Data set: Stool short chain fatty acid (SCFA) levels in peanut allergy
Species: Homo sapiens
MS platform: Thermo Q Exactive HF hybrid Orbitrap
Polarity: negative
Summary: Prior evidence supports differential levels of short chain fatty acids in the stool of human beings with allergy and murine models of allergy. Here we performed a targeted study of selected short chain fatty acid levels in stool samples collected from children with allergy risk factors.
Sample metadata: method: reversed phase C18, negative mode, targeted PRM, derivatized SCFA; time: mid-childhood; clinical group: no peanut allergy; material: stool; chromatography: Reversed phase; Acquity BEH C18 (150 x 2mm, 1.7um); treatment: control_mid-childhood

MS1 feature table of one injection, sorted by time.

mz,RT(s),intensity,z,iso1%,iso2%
261.0681,344,1.4e4,-,-,-
368.9187,344,1.0e4,-,-,-
259.0647,344,9.2e3,-,-,-
204.9659,344,8.6e3,-,-,-
224.6673,344,8.4e3,-,-,-
242.8745,344,7.1e3,-,-,-
338.9789,344,2.2e4,-,-,-
477.9727,344,1.9e4,-,-,-
151.0500,344,1.7e4,-,-,-
294.8845,344,1.7e4,-,-,-
150.9456,344,1.6e4,-,-,-
233.9462,344,1.4e4,-,-,-
202.9600,344,1.2e4,-,-,-
197.8112,344,1.1e4,-,-,-
328.9503,344,1.0e4,-,-,-
196.3426,344,8.4e3,-,-,-
207.0113,345,1.8e4,-,-,-
376.9033,345,1.7e4,-,-,-
407.9900,345,1.3e4,-,-,-
218.9336,345,1.2e4,-,-,-
329.1541,345,1.1e4,-,-,-
210.9491,345,1.1e4,-,-,-
212.9784,345,1.0e4,-,-,-
186.9112,345,9.7e3,-,-,-
289.0233,345,8.0e3,-,-,-
160.9141,345,1.8e4,-,-,-
396.1620,345,1.7e4,-,-,-
292.8699,345,1.6e4,-,-,-
430.1133,345,1.4e4,-,-,-
231.0302,345,1.3e4,-,-,-
272.8984,345,1.3e4,-,-,-
176.8996,345,1.2e4,-,-,-
236.0461,345,1.2e4,-,-,-
273.1340,345,1.2e4,-,-,-
273.0916,345,1.1e4,-,-,-
333.0504,345,9.0e3,-,-,-
469.9123,345,8.9e3,-,-,-
316.8962,345,2.0e4,-,-,-
296.9715,345,1.6e4,-,-,-
153.0626,345,1.1e4,-,-,-
152.8824,345,7.1e3,-,-,-
399.9564,345,1.7e4,-,-,-
294.9738,345,1.6e4,-,-,-
318.9214,345,1.4e4,-,-,-
172.0685,345,1.2e4,-,-,-
345.8636,345,1.1e4,-,-,-
355.8547,345,9.2e3,-,-,-
274.9598,345,9.1e3,-,-,-
279.9541,345,8.4e3,-,-,-
187.8876,345,8.4e3,-,-,-
271.9067,345,7.4e3,-,-,-
234.9847,345,6.5e3,-,-,-
235.0560,346,1.9e4,-,-,-
322.9038,346,1.7e4,-,-,-
288.9529,346,1.3e4,-,-,-
350.9232,346,1.0e4,-,-,-
308.9113,346,9.5e3,-,-,-
150.0183,346,8.1e3,-,-,-
292.9452,346,1.6e4,-,-,-
176.8162,346,1.3e4,-,-,-
189.0758,346,1.3e4,-,-,-
438.8734,346,1.3e4,-,-,-
183.0264,346,1.3e4,-,-,-
297.9613,346,1.2e4,-,-,-
390.9009,346,1.2e4,-,-,-
181.9308,346,1.2e4,-,-,-
174.0009,346,1.0e4,-,-,-
175.0600,346,1.0e4,-,-,-
210.9827,346,9.8e3,-,-,-
166.0133,346,9.7e3,-,-,-
314.9235,346,9.3e3,-,-,-
263.8889,346,8.9e3,-,-,-
312.9349,346,7.6e3,-,-,-
174.9136,346,1.9e4,-,-,-
164.0453,346,1.7e4,-,-,-
231.8625,346,1.1e4,-,-,-
307.8555,346,1.1e4,-,-,-
159.9640,346,8.9e3,-,-,-
383.8511,346,7.1e3,-,-,-
168.9478,346,1.4e4,-,-,-
234.0426,346,1.4e4,-,-,-
155.8729,346,1.3e4,-,-,-
177.9045,346,1.2e4,-,-,-
388.0526,346,1.1e4,-,-,-
259.0132,346,1.0e4,-,-,-
186.1125,346,8.8e3,-,-,-
165.9295,346,8.3e3,-,-,-
225.9149,347,1.4e4,-,-,-
168.9190,347,1.3e4,-,-,-
154.9893,347,1.1e4,-,-,-
208.9161,347,9.4e3,-,-,-
239.9344,347,9.1e3,-,-,-
366.9301,347,6.9e3,-,-,-
162.9113,347,1.6e4,-,-,-
194.0098,347,1.6e4,-,-,-
362.8743,347,1.4e4,-,-,-
173.0444,347,9.3e3,-,-,-
159.8927,347,8.8e3,-,-,-
269.0485,347,8.8e3,-,-,-
227.9660,347,1.8e4,-,-,-
403.8779,347,9.6e3,-,-,-
179.0338,347,8.9e3,-,-,-
261.0682,347,7.4e3,-,-,-
174.9956,348,1.9e4,-,-,-
175.9675,348,1.8e4,-,-,-
364.8772,348,1.4e4,-,-,-
301.0746,348,9.6e3,-,-,-
411.8930,348,9.2e3,-,-,-
259.9089,348,9.1e3,-,-,-
390.8913,348,9.0e3,-,-,-
188.8867,348,8.7e3,-,-,-
198.9217,348,8.2e3,-,-,-
368.9188,348,7.4e3,-,-,-
200.1655,348,7.2e3,-,-,-
454.2567,348,1.6e4,-,-,-
183.9135,348,1.1e4,-,-,-
171.9399,348,1.1e4,-,-,-
240.9241,348,8.6e3,-,-,-
352.8729,348,8.5e3,-,-,-
218.8732,348,8.3e3,-,-,-
295.0252,348,8.3e3,-,-,-
333.9147,348,8.0e3,-,-,-
306.8582,348,7.3e3,-,-,-
237.9554,348,9.0e3,-,-,-
247.8896,348,8.9e3,-,-,-
242.8744,348,8.3e3,-,-,-
159.9807,348,8.1e3,-,-,-
437.1468,348,1.0e4,-,-,-
390.8739,348,8.3e3,-,-,-
447.1758,349,1.5e4,-,-,-
197.9222,349,7.7e3,-,-,-
209.0117,349,6.1e3,-,-,-
277.0937,349,1.4e4,-,-,-
464.1657,349,1.3e4,-,-,-
384.8620,349,8.8e3,-,-,-
186.9113,349,7.8e3,-,-,-
250.9151,349,6.9e3,-,-,-
269.9057,349,7.1e3,-,-,-
464.8684,349,6.1e3,-,-,-
265.9100,350,8.2e3,-,-,-
352.9118,350,6.5e3,-,-,-
345.8637,350,9.8e3,-,-,-
194.9361,350,7.1e3,-,-,-
196.8937,350,6.5e3,-,-,-
366.9300,350,5.8e3,-,-,-
282.0727,350,6.5e3,-,-,-
274.9598,350,6.0e3,-,-,-
305.0635,351,2.3e4,-,-,-
174.9144,351,1.6e4,-,-,-
250.0463,351,1.2e4,-,-,-
355.8562,351,5.8e3,-,-,-
369.8603,351,7.0e3,-,-,-
295.8812,351,6.6e3,-,-,-
488.8280,351,6.4e3,-,-,-
166.0134,352,6.6e3,-,-,-
195.0628,352,8.6e3,-,-,-
181.9308,352,7.5e3,-,-,-
373.9046,352,7.4e3,-,-,-
411.8543,352,7.3e3,-,-,-
244.9390,352,6.6e3,-,-,-
294.9844,352,1.2e4,-,-,-
186.9113,352,6.7e3,-,-,-
424.9111,352,6.5e3,-,-,-
173.0444,352,6.3e3,-,-,-
352.8726,352,6.2e3,-,-,-
294.0728,352,8.6e3,-,-,-
368.0842,352,8.4e3,-,-,-
226.1099,352,7.6e3,-,-,-
470.8855,352,7.6e3,-,-,-
259.0132,352,7.4e3,-,-,-
433.8360,352,6.0e3,-,-,-
191.9298,352,5.7e3,-,-,-
305.0887,353,9.5e3,-,-,-
432.8647,353,7.2e3,-,-,-
387.8757,353,7.1e3,-,-,-
426.8477,353,6.1e3,-,-,-
261.8505,353,5.8e3,-,-,-
351.0941,353,1.2e4,-,-,-
252.0984,353,7.4e3,-,-,-
220.9232,353,7.3e3,-,-,-
460.8565,353,6.4e3,-,-,-
272.8799,353,6.0e3,-,-,-
301.9052,353,6.1e3,-,-,-
250.9151,354,7.3e3,-,-,-
191.9299,354,6.0e3,-,-,-
214.1440,354,6.9e3,-,-,-
314.8733,354,6.4e3,-,-,-
417.9246,354,6.3e3,-,-,-
180.9296,354,1.1e4,-,-,-
245.8925,354,6.3e3,-,-,-
318.9515,354,6.0e3,-,-,-
323.8999,355,7.2e3,-,-,-
313.8800,355,7.0e3,-,-,-
217.0710,355,6.6e3,-,-,-
317.1236,355,6.6e3,-,-,-
291.8646,355,6.0e3,-,-,-
318.8744,355,9.0e3,-,-,-
228.0410,355,7.1e3,-,-,-
369.8604,355,7.0e3,-,-,-
186.9112,355,6.1e3,-,-,-
200.0095,355,5.7e3,-,-,-
172.8291,355,9.0e3,-,-,-
289.8898,355,5.8e3,-,-,-
257.8186,356,1.9e4,-,-,-
197.8070,356,9.3e3,-,-,-
411.8543,356,7.2e3,-,-,-
430.9278,356,7.1e3,-,-,-
398.8860,356,6.7e3,-,-,-
444.8906,356,6.4e3,-,-,-
306.8582,356,5.8e3,-,-,-
195.8099,356,7.5e3,-,-,-
269.0485,356,7.1e3,-,-,-
187.8878,356,6.8e3,-,-,-
170.8321,356,1.5e4,-,-,-
168.8351,356,1.2e4,-,-,-
274.9598,356,8.3e3,-,-,-
385.9384,356,7.8e3,-,-,-
259.8157,356,7.2e3,-,-,-
203.8434,356,6.9e3,-,-,-
255.8215,357,1.9e4,-,-,-
341.0886,357,1.0e4,-,-,-
250.0464,357,9.4e3,-,-,-
216.8884,357,7.6e3,-,-,-
164.0454,357,6.2e3,-,-,-
212.8860,357,9.5e3,-,-,-
460.8564,357,7.1e3,-,-,-
306.8769,357,6.6e3,-,-,-
433.8360,357,5.9e3,-,-,-
174.9147,357,1.6e4,-,-,-
189.1314,357,1.5e4,-,-,-
368.9188,357,7.1e3,-,-,-
390.8915,357,6.1e3,-,-,-
162.9071,357,5.9e3,-,-,-
287.9053,358,7.4e3,-,-,-
157.8618,358,6.2e3,-,-,-
174.9963,358,1.8e4,-,-,-
284.9242,358,1.4e4,-,-,-
235.9902,358,8.6e3,-,-,-
291.0731,358,7.3e3,-,-,-
333.9147,358,7.0e3,-,-,-
215.0666,358,6.4e3,-,-,-
243.0109,358,5.9e3,-,-,-
218.8733,358,5.8e3,-,-,-
163.0389,358,5.8e3,-,-,-
339.9078,358,1.2e4,-,-,-
231.8626,358,8.0e3,-,-,-
323.8999,358,7.1e3,-,-,-
200.9967,358,1.7e4,-,-,-
263.1495,358,8.9e3,-,-,-
267.9233,358,7.9e3,-,-,-
234.1574,358,7.0e3,-,-,-
259.9089,358,6.2e3,-,-,-
197.0807,358,5.8e3,-,-,-
173.0444,359,6.1e3,-,-,-
213.0372,359,6.0e3,-,-,-
222.9187,359,7.0e3,-,-,-
367.9059,359,6.2e3,-,-,-
174.9130,360,1.5e4,-,-,-
167.8355,360,1.2e4,-,-,-
244.9596,360,9.6e3,-,-,-
231.0868,360,8.6e3,-,-,-
388.8734,360,8.4e3,-,-,-
219.8446,360,8.0e3,-,-,-
259.1182,360,6.7e3,-,-,-
174.9329,360,6.7e3,-,-,-
163.9402,360,6.5e3,-,-,-
295.8812,360,6.1e3,-,-,-
315.8769,360,5.8e3,-,-,-
156.0654,360,8.4e3,-,-,-
242.8745,360,7.4e3,-,-,-
352.9116,360,6.5e3,-,-,-
192.9701,360,6.2e3,-,-,-
426.8477,360,6.2e3,-,-,-
282.9493,360,7.2e3,-,-,-
322.8925,360,6.2e3,-,-,-
312.8751,360,6.0e3,-,-,-
244.9471,361,1.7e4,-,-,-
204.9658,361,6.3e3,-,-,-
203.8435,361,5.9e3,-,-,-
271.9067,361,5.9e3,-,-,-
320.0649,361,1.6e4,-,-,-
360.1309,361,8.1e3,-,-,-
356.9403,361,7.1e3,-,-,-
209.0116,361,7.0e3,-,-,-
201.1123,361,6.7e3,-,-,-
470.8853,361,6.5e3,-,-,-
369.8603,361,6.5e3,-,-,-
244.9848,361,5.9e3,-,-,-
160.9142,361,1.7e4,-,-,-
347.0839,361,1.3e4,-,-,-
169.8325,361,1.1e4,-,-,-
352.8728,361,6.9e3,-,-,-
287.1132,361,6.1e3,-,-,-
265.1302,361,7.8e3,-,-,-
236.1034,361,7.3e3,-,-,-
168.9471,361,7.2e3,-,-,-
187.9408,361,7.0e3,-,-,-
152.8824,361,6.0e3,-,-,-
299.1132,362,6.9e3,-,-,-
452.8713,362,6.9e3,-,-,-
152.9242,362,6.8e3,-,-,-
258.8916,362,6.0e3,-,-,-
337.8885,362,7.9e3,-,-,-
251.9014,362,7.2e3,-,-,-
273.9229,362,7.2e3,-,-,-
168.9476,362,7.6e3,-,-,-
239.8960,362,6.2e3,-,-,-
283.0641,362,2.1e4,-,-,-
179.0339,362,8.8e3,-,-,-
189.1314,363,7.6e3,-,-,-
305.0731,363,9.9e3,-,-,-
197.8070,363,6.2e3,-,-,-
180.9290,363,1.1e4,-,-,-
343.1215,363,6.6e3,-,-,-
324.9420,363,6.2e3,-,-,-
399.9192,364,9.5e3,-,-,-
188.8866,364,7.2e3,-,-,-
245.8925,364,5.9e3,-,-,-
245.1024,364,1.5e4,-,-,-
240.9934,364,1.4e4,-,-,-
186.1125,364,8.4e3,-,-,-
432.8646,364,6.6e3,-,-,-
226.1099,364,5.9e3,-,-,-
257.9838,364,7.3e3,-,-,-
261.8504,364,6.9e3,-,-,-
291.0732,365,6.2e3,-,-,-
164.8350,365,7.3e3,-,-,-
334.0652,365,7.2e3,-,-,-
261.1339,365,1.2e4,-,-,-
277.0937,365,1.2e4,-,-,-
307.1043,365,9.7e3,-,-,-
165.9294,365,7.5e3,-,-,-
234.1574,365,7.4e3,-,-,-
355.8547,365,5.9e3,-,-,-
211.0967,366,2.0e4,-,-,-
153.9956,366,1.6e4,-,-,-
269.0485,366,7.7e3,-,-,-
470.8854,366,6.1e3,-,-,-
261.0352,366,5.9e3,-,-,-
174.9138,366,1.7e4,-,-,-
366.8743,366,8.6e3,-,-,-
444.8905,366,6.6e3,-,-,-
333.8770,366,5.9e3,-,-,-
384.8744,366,7.6e3,-,-,-
197.9222,366,6.8e3,-,-,-
306.8581,366,6.7e3,-,-,-
326.8790,367,7.5e3,-,-,-
222.9187,367,6.7e3,-,-,-
301.9052,367,6.1e3,-,-,-
166.9601,367,5.8e3,-,-,-
389.1229,367,1.4e4,-,-,-
416.1418,367,1.2e4,-,-,-
152.9242,367,6.4e3,-,-,-
217.0710,367,6.2e3,-,-,-
373.1686,367,6.2e3,-,-,-
329.1060,367,6.1e3,-,-,-
247.8896,367,7.6e3,-,-,-
241.1075,368,8.2e3,-,-,-
215.0665,368,6.8e3,-,-,-
201.1122,368,6.8e3,-,-,-
209.0116,368,6.6e3,-,-,-
187.9103,368,5.8e3,-,-,-
385.9384,368,7.5e3,-,-,-
265.9100,368,7.5e3,-,-,-
242.8747,368,7.4e3,-,-,-
168.9476,368,6.8e3,-,-,-
383.8509,368,6.7e3,-,-,-
387.8756,368,6.5e3,-,-,-
352.8728,369,7.0e3,-,-,-
411.8542,369,8.1e3,-,-,-
238.8704,369,7.4e3,-,-,-
218.8733,369,6.1e3,-,-,-
164.0454,370,6.9e3,-,-,-
152.8824,370,6.4e3,-,-,-
174.9956,370,1.7e4,-,-,-
239.0919,370,9.3e3,-,-,-
151.0388,370,7.6e3,-,-,-
282.9492,370,6.2e3,-,-,-
406.0909,370,9.4e3,-,-,-
430.9276,370,9.1e3,-,-,-
407.2045,370,7.2e3,-,-,-
244.9390,370,6.4e3,-,-,-
421.0097,371,1.8e4,-,-,-
384.1092,371,8.0e3,-,-,-
241.1016,371,8.7e3,-,-,-
313.8801,371,6.3e3,-,-,-
251.9014,371,6.1e3,-,-,-
231.8626,371,7.5e3,-,-,-
390.8738,371,7.0e3,-,-,-
291.8740,371,6.4e3,-,-,-
384.8744,371,9.4e3,-,-,-
297.0797,371,7.3e3,-,-,-
373.9046,371,7.1e3,-,-,-
323.8999,371,5.7e3,-,-,-
366.9301,372,7.9e3,-,-,-
312.9348,372,7.3e3,-,-,-
216.8884,372,7.0e3,-,-,-
374.0772,372,6.9e3,-,-,-
424.9111,372,6.4e3,-,-,-
288.9142,372,9.2e3,-,-,-
